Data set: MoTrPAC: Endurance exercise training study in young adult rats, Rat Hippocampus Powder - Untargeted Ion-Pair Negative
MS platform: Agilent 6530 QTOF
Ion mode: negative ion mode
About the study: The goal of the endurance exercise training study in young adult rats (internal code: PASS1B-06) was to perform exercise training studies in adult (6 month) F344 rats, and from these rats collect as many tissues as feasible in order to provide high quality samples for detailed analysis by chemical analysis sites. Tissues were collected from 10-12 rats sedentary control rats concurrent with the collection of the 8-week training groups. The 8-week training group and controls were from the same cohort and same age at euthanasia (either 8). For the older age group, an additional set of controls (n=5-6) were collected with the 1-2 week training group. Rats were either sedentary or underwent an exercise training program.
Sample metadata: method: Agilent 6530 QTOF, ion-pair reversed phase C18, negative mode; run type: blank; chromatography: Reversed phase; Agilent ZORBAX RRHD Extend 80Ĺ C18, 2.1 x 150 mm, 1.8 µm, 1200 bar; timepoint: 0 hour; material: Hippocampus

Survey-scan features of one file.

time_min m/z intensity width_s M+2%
2.52 721.975 1.1e3 28 -
2.52 217.854 1.1e3 48 -
2.52 776.917 1.1e3 6 -
2.52 744.994 1.0e3 24 -
2.52 620.933 1.0e3 7 -
2.52 752.899 9.9e2 15 -
2.52 540.001 9.1e2 14 -
2.52 938.916 8.3e2 10 -
2.53 756.943 1.5e3 27 -
2.53 712.870 1.2e3 16 -
2.53 714.887 1.2e3 28 -
2.53 434.949 1.1e3 35 -
2.53 812.931 1.1e3 11 -
2.53 626.877 1.1e3 20 -
2.53 429.948 9.5e2 9 -
2.53 688.912 7.8e2 9 -
2.53 790.947 7.3e2 6 -
2.53 143.992 6.4e2 7 -
2.55 738.940 1.3e3 6 -
2.55 416.979 1.0e3 22 -
2.55 159.940 9.9e2 21 -
2.55 838.948 9.6e2 23 -
2.55 648.923 8.7e2 11 -
2.55 728.830 8.7e2 16 -
2.55 856.921 8.7e2 21 -
2.55 560.965 8.4e2 6 -
2.55 552.950 7.8e2 14 -
2.55 880.952 7.7e2 10 -
2.57 552.884 1.6e3 22 -
2.57 422.997 1.6e3 35 -
2.57 592.939 1.6e3 25 -
2.57 696.987 1.5e3 39 -
2.57 878.962 1.3e3 13 -
2.57 740.941 1.3e3 22 -
2.57 529.920 1.2e3 6 -
2.57 736.849 1.1e3 7 -
2.57 790.883 1.1e3 17 -
2.57 594.942 1.1e3 11 -
2.57 478.982 9.6e2 15 -
2.57 593.952 9.3e2 25 -
2.57 955.970 7.1e2 9 -
2.57 646.985 6.7e2 11 -
2.57 646.834 6.2e2 13 -
2.58 387.027 1.3e3 13 -
2.58 634.951 1.3e3 26 -
2.58 780.936 1.1e3 15 -
2.58 785.009 1.0e3 18 -
2.58 554.970 9.9e2 22 -
2.58 596.954 9.3e2 11 -
2.58 540.983 9.2e2 10 -
2.58 735.925 9.0e2 14 -
2.58 702.932 8.8e2 10 -
2.58 826.994 8.7e2 16 -
2.58 726.990 8.1e2 21 -
2.58 858.924 7.2e2 7 -
2.58 604.974 7.0e2 8 -
2.60 616.923 1.7e3 33 -
2.60 627.017 1.5e3 20 -
2.60 587.004 1.4e3 27 -
2.60 794.879 1.3e3 7 -
2.60 762.961 1.3e3 14 -
2.60 716.956 1.1e3 17 -
2.60 890.918 9.8e2 11 -
2.60 536.903 9.3e2 8 -
2.60 808.919 8.7e2 13 -
2.60 578.936 8.3e2 19 -
2.60 892.893 8.2e2 8 -
2.60 682.954 7.8e2 11 -
2.60 675.943 7.8e2 6 -
2.60 872.947 7.6e2 8 -
2.60 872.872 7.2e2 9 -
2.60 978.936 6.7e2 10 -
2.62 730.829 1.2e3 12 -
2.62 774.921 1.1e3 15 -
2.62 572.836 8.3e2 18 -
2.62 822.942 7.9e2 23 -
2.62 884.973 7.9e2 11 -
2.62 533.920 6.2e2 8 -
2.63 698.929 1.5e3 17 -
2.63 564.980 1.3e3 10 -
2.63 778.989 1.3e3 15 -
2.63 710.871 1.1e3 5 -
2.63 654.942 1.1e3 9 -
2.63 898.931 1.1e3 36 -
2.63 628.879 9.3e2 18 -
2.63 700.928 8.9e2 21 -
2.63 518.951 8.6e2 27 -
2.63 812.833 8.5e2 10 -
2.63 750.797 7.6e2 8 -
2.63 797.956 7.5e2 11 -
2.63 602.970 7.0e2 4 -
2.63 760.954 6.5e2 10 -
2.65 511.949 1.2e3 46 -
2.65 652.842 7.5e2 7 -
2.67 505.001 1.5e3 27 -
2.67 572.941 1.2e3 22 -
2.67 550.953 9.2e2 19 -
2.67 556.865 7.7e2 14 -
2.67 624.871 7.4e2 4 -
2.67 810.833 7.3e2 8 -
